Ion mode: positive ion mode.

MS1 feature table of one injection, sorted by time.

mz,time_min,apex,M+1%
523.496,16.87,3.0e1,-
326.880,16.87,1.6e1,-
515.510,16.87,1.2e1,-
766.713,16.87,1.0e1,-
242.916,16.87,8.6e0,-
574.528,16.88,6.8e1,-
700.662,16.88,4.4e1,-
546.498,16.88,4.4e1,-
685.434,16.88,3.2e1,-
535.483,16.89,3.6e1,-
421.328,16.89,1.7e1,-
440.416,16.89,1.5e1,-
357.259,16.89,1.4e1,-
660.639,16.90,6.7e1,-
595.580,16.90,6.3e1,-
621.600,16.90,6.1e1,-
560.505,16.90,5.1e1,-
102.089,16.90,1.9e1,-
664.661,16.90,6.2e1,-
702.673,16.90,4.3e1,-
656.596,16.90,4.1e1,-
506.462,16.90,3.9e1,-
654.609,16.90,3.9e1,-
570.587,16.90,3.8e1,-
371.302,16.90,2.4e1,-
478.428,16.90,1.6e1,-
624.611,16.91,6.0e1,-
566.886,16.91,4.8e1,-
550.177,16.91,4.6e1,-
704.691,16.91,4.3e1,-
551.181,16.91,3.9e1,-
555.557,16.91,3.1e1,-
518.471,16.91,3.0e1,-
384.351,16.91,1.0e1,-
630.592,16.92,5.8e1,-
651.646,16.92,4.9e1,-
469.907,16.92,3.2e1,-
495.468,16.92,2.1e1,-
468.448,16.92,1.7e1,-
722.736,16.92,1.5e1,-
243.938,16.92,1.2e1,-
676.670,16.93,5.6e1,-
591.555,16.93,5.5e1,-
617.571,16.93,5.3e1,-
589.545,16.93,4.5e1,-
532.486,16.93,3.8e1,-
533.475,16.93,3.4e1,-
693.698,16.93,2.7e1,-
653.550,16.93,2.7e1,-
447.896,16.93,1.5e1,-
784.752,16.93,1.2e1,-
631.581,16.94,4.8e1,-
539.521,16.94,4.1e1,-
671.603,16.94,3.5e1,-
557.591,16.94,1.3e1,-
678.665,16.95,5.4e1,-
661.621,16.95,3.7e1,-
629.574,16.95,3.5e1,-
732.727,16.95,2.9e1,-
685.627,16.95,2.5e1,-
492.444,16.95,2.1e1,-
673.865,16.95,1.6e1,-
638.646,16.95,6.8e1,-
649.629,16.95,5.2e1,-
631.587,16.95,3.9e1,-
112.112,16.95,1.1e1,-
688.670,16.96,5.4e1,-
144.978,16.96,5.4e1,-
566.878,16.96,4.4e1,-
634.858,16.96,3.2e1,-
712.654,16.96,2.5e1,-
491.418,16.96,2.1e1,-
575.392,16.96,1.8e1,-
170.099,16.96,1.0e1,-
650.637,16.97,6.6e1,-
567.565,16.97,5.6e1,-
672.626,16.97,4.7e1,-
341.272,16.97,2.3e1,-
527.520,16.97,2.0e1,-
102.083,16.97,1.8e1,-
326.880,16.97,1.6e1,-
429.308,16.97,1.4e1,-
607.588,16.98,6.7e1,-
565.544,16.98,5.6e1,-
265.964,16.98,5.5e1,-
539.529,16.98,5.0e1,-
663.656,16.98,4.0e1,-
559.489,16.98,3.3e1,-
526.408,16.98,1.7e1,-
217.100,16.98,1.2e1,-
616.574,16.99,6.6e1,-
678.673,16.99,5.2e1,-
512.507,16.99,4.5e1,-
657.617,16.99,2.7e1,-
557.456,16.99,2.3e1,-
391.282,16.99,2.1e1,-
516.445,16.99,2.0e1,-
668.623,17.00,3.8e1,-
542.547,17.00,3.7e1,-
399.307,17.00,2.8e1,-
186.151,17.00,1.7e1,-
579.554,17.01,6.1e1,-
679.686,17.01,3.6e1,-
742.717,17.01,2.2e1,-
706.715,17.02,3.6e1,-
673.890,17.02,2.2e1,-
355.278,17.02,2.1e1,-
327.247,17.02,1.1e1,-
628.563,17.03,4.6e1,-
360.320,17.03,4.4e1,-
714.666,17.03,4.1e1,-
700.661,17.03,3.5e1,-
666.793,17.03,2.0e1,-
407.322,17.03,1.7e1,-
483.463,17.03,1.0e1,-
563.529,17.04,5.6e1,-
692.690,17.04,5.3e1,-
401.935,17.04,2.3e1,-
499.507,17.04,1.6e1,-
508.482,17.05,4.9e1,-
959.552,17.05,4.1e1,-
654.580,17.05,4.0e1,-
482.466,17.05,3.1e1,-
313.233,17.05,2.1e1,-
454.435,17.05,1.5e1,-
553.540,17.06,5.5e1,-
651.645,17.06,5.0e1,-
959.569,17.06,4.2e1,-
584.598,17.06,3.7e1,-
509.468,17.06,2.4e1,-
673.865,17.06,2.2e1,-
362.922,17.06,6.6e1,-
579.566,17.06,6.6e1,-
642.584,17.06,6.6e1,-
537.514,17.06,4.8e1,-
541.546,17.06,4.3e1,-
500.506,17.06,2.2e1,-
102.089,17.06,1.7e1,-
619.595,17.07,6.7e1,-
510.490,17.07,6.3e1,-
643.577,17.07,5.5e1,-
601.533,17.07,4.2e1,-
525.510,17.07,3.9e1,-
443.335,17.07,3.7e1,-
686.649,17.08,5.8e1,-
601.521,17.08,5.0e1,-
587.522,17.08,4.8e1,-
705.707,17.08,4.0e1,-
511.502,17.08,3.0e1,-
672.634,17.09,6.6e1,-
600.533,17.09,6.0e1,-
523.494,17.09,5.7e1,-
634.871,17.09,5.6e1,-
411.337,17.09,4.1e1,-
484.477,17.09,3.9e1,-
498.490,17.09,3.9e1,-
533.474,17.09,3.3e1,-
528.545,17.09,2.8e1,-
495.456,17.09,2.7e1,-
651.889,17.09,1.3e1,-
565.538,17.10,6.7e1,-
577.537,17.10,6.1e1,-
569.575,17.10,6.1e1,-
560.498,17.10,5.6e1,-
617.566,17.10,5.5e1,-
572.505,17.10,5.2e1,-
507.468,17.10,3.0e1,-
478.427,17.10,2.2e1,-
637.626,17.11,5.9e1,-
570.576,17.11,5.7e1,-
487.362,17.11,4.2e1,-
497.476,17.11,2.5e1,-
619.433,17.11,2.5e1,-
468.456,17.11,1.9e1,-
327.245,17.11,1.7e1,-
651.636,17.12,6.0e1,-
508.473,17.12,5.7e1,-
146.979,17.12,4.7e1,-
494.463,17.12,4.5e1,-
706.695,17.12,4.4e1,-
802.784,17.12,3.9e1,-
691.692,17.12,3.7e1,-
129.987,17.12,3.6e1,-
754.685,17.12,2.2e1,-
105.952,17.12,1.6e1,-
623.626,17.12,6.7e1,-
633.603,17.12,6.5e1,-
532.479,17.12,4.8e1,-
714.672,17.12,4.6e1,-
393.292,17.12,4.0e1,-
480.438,17.12,2.9e1,-
834.711,17.12,1.5e1,-
515.532,17.12,1.3e1,-
611.608,17.13,5.6e1,-
520.483,17.13,5.5e1,-
686.639,17.13,5.0e1,69
535.491,17.13,4.1e1,-
443.324,17.13,3.5e1,-
657.600,17.13,3.3e1,-
500.518,17.13,2.2e1,-
